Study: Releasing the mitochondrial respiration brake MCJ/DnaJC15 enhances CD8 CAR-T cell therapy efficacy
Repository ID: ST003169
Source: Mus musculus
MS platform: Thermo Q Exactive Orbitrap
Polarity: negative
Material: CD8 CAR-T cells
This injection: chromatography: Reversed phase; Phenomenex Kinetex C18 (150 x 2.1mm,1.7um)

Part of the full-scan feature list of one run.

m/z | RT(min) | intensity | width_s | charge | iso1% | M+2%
145.963 | 1.57 | 1.1e6 | 2 | - | - | -
234.976 | 1.58 | 6.3e5 | 2 | - | - | -
145.963 | 1.59 | 1.1e6 | 1 | - | - | -
141.017 | 1.59 | 7.9e5 | 1 | - | - | -
116.929 | 1.59 | 6.4e5 | 3 | - | - | -
96.970 | 1.60 | 1.5e6 | 2 | - | - | -
234.976 | 1.61 | 6.2e5 | 1 | - | - | -
145.963 | 1.62 | 1.1e6 | 3 | - | - | -
141.017 | 1.64 | 7.6e5 | 4 | - | - | -
116.929 | 1.64 | 6.2e5 | 2 | - | - | -
96.970 | 1.66 | 1.1e6 | 1 | - | - | -
145.963 | 1.66 | 1.1e6 | 2 | - | - | -
202.079 | 1.69 | 1.0e6 | 4 | - | - | -
141.017 | 1.71 | 7.4e5 | 2 | - | - | -
234.976 | 1.73 | 6.4e5 | 7 | - | - | -
289.102 | 1.74 | 4.6e6 | 1 | 1 | 16 | 5
333.092 | 1.74 | 1.3e6 | 1 | 1 | 18 | -
307.112 | 1.74 | 2.2e6 | 1 | 1 | 16 | 4
273.098 | 1.74 | 8.4e5 | 1 | 1 | 11 | -
186.114 | 1.75 | 2.9e6 | 2 | 1 | 9 | -
257.103 | 1.75 | 8.9e5 | 1 | 1 | 12 | -
203.083 | 1.75 | 2.6e6 | 1 | 1 | 12 | -
274.112 | 1.75 | 1.0e6 | 1 | - | - | -
259.119 | 1.75 | 7.3e5 | 2 | 1 | 11 | -
207.012 | 1.77 | 6.8e5 | 2 | 1 | 11 | -
168.989 | 1.77 | 1.3e7 | 1 | 1 | 4 | -
212.979 | 1.77 | 6.7e6 | 2 | 1 | 4 | -
353.049 | 1.77 | 4.2e6 | 1 | 1 | 20 | 4
213.015 | 1.77 | 1.0e6 | 1 | 1 | 8 | 5
189.113 | 1.77 | 7.5e5 | 2 | 1 | 9 | -
227.093 | 1.77 | 6.2e5 | 2 | 1 | 10 | -
333.092 | 1.78 | 5.2e6 | 2 | 1 | 17 | 5
192.049 | 1.78 | 3.6e6 | 1 | 1 | 9 | 3
183.005 | 1.78 | 2.1e6 | 2 | 1 | 6 | -
289.102 | 1.78 | 1.1e6 | 2 | 1 | 11 | -
261.134 | 1.78 | 1.2e6 | 2 | 1 | 12 | -
273.134 | 1.78 | 1.1e6 | 2 | 1 | 13 | -
241.145 | 1.78 | 8.1e5 | 2 | 1 | 17 | -
159.103 | 1.78 | 6.3e5 | 3 | 1 | 10 | -
201.113 | 1.79 | 9.1e5 | 2 | 1 | 12 | -
157.087 | 1.79 | 8.0e5 | 3 | 1 | 8 | -
221.082 | 1.79 | 4.6e6 | 2 | 1 | 13 | -
241.072 | 1.79 | 1.3e6 | 2 | 2 | 30 | -
281.143 | 1.80 | 1.7e6 | 2 | 1 | 14 | -
243.124 | 1.80 | 1.3e6 | 5 | 1 | 14 | -
497.168 | 1.80 | 1.0e6 | 2 | 1 | 27 | 8
248.080 | 1.80 | 7.3e6 | 2 | 2 | 25 | -
251.096 | 1.80 | 3.6e6 | 2 | 1 | 10 | 4
255.088 | 1.80 | 9.6e5 | 2 | 2 | 20 | -
249.078 | 1.80 | 6.4e5 | 2 | 2 | 28 | -
498.290 | 1.81 | 2.1e6 | 2 | 1 | 30 | 5
211.098 | 1.81 | 1.9e6 | 2 | 1 | 11 | -
221.121 | 1.81 | 1.6e6 | 1 | - | - | -
215.129 | 1.81 | 1.2e6 | 2 | 1 | 12 | -
173.118 | 1.82 | 3.3e6 | 3 | 1 | 10 | -
257.139 | 1.82 | 9.5e5 | 4 | 1 | 15 | -
227.129 | 1.82 | 8.8e5 | 5 | 1 | 13 | -
448.307 | 1.82 | 1.5e6 | 2 | 1 | 25 | -
417.213 | 1.82 | 6.8e5 | 2 | 1 | 22 | -
245.139 | 1.83 | 7.5e5 | 3 | 1 | 18 | -
331.140 | 1.83 | 8.6e5 | 4 | 1 | 17 | -
303.145 | 1.83 | 6.4e5 | 4 | 1 | 15 | -
171.103 | 1.84 | 3.8e6 | 5 | 1 | 10 | -
185.082 | 1.84 | 1.4e6 | 3 | 1 | 10 | -
289.129 | 1.84 | 7.9e5 | 4 | 1 | 16 | 29
221.121 | 1.84 | 3.1e6 | 2 | - | - | -
116.929 | 1.84 | 2.2e6 | 5 | - | - | -
187.134 | 1.84 | 1.6e6 | 4 | 1 | 10 | -
275.054 | 1.84 | 1.3e6 | 5 | - | - | -
317.124 | 1.84 | 6.7e5 | 4 | 1 | 18 | -
271.119 | 1.84 | 6.2e5 | 5 | 1 | 14 | -
239.078 | 1.84 | 9.7e6 | 5 | 1 | 7 | 7
185.118 | 1.84 | 1.5e6 | 4 | 1 | 10 | -
319.140 | 1.84 | 7.4e5 | 4 | 1 | 19 | -
87.009 | 1.84 | 7.0e5 | 4 | - | - | -
305.124 | 1.84 | 6.2e5 | 3 | 1 | 17 | -
241.108 | 1.85 | 1.8e6 | 3 | 1 | 14 | -
115.076 | 1.85 | 8.3e5 | 3 | - | - | -
285.083 | 1.86 | 4.3e6 | 7 | 1 | 8 | -
299.099 | 1.86 | 3.2e6 | 8 | - | - | -
431.229 | 1.86 | 1.8e6 | 2 | 1 | 23 | -
257.103 | 1.86 | 1.3e6 | 3 | - | - | -
240.077 | 1.86 | 1.0e6 | 7 | 1 | 12 | -
229.145 | 1.86 | 8.9e5 | 5 | 1 | 14 | -
259.155 | 1.86 | 6.9e5 | 3 | 1 | 18 | -
333.156 | 1.87 | 9.5e5 | 4 | 1 | 18 | -
127.001 | 1.87 | 9.1e5 | 14 | - | - | -
315.181 | 1.87 | 1.3e6 | 2 | 1 | 14 | -
99.045 | 1.87 | 6.6e5 | 9 | - | - | -
201.150 | 1.87 | 6.4e5 | 5 | - | - | -
146.025 | 1.88 | 4.0e6 | 3 | 1 | 9 | -
317.161 | 1.88 | 1.5e6 | 4 | 1 | 18 | -
113.061 | 1.88 | 6.6e5 | 6 | - | - | -
321.156 | 1.88 | 6.3e5 | 3 | 1 | 21 | -
265.148 | 1.88 | 6.3e7 | 3 | 1 | 13 | 5
297.153 | 1.88 | 1.2e7 | 2 | 1 | 18 | 7
277.184 | 1.88 | 3.4e6 | 3 | 1 | 15 | 5
141.017 | 1.88 | 1.5e6 | 12 | - | - | -
505.233 | 1.88 | 7.2e5 | 2 | 1 | 27 | -
333.135 | 1.88 | 6.5e5 | 2 | - | - | -
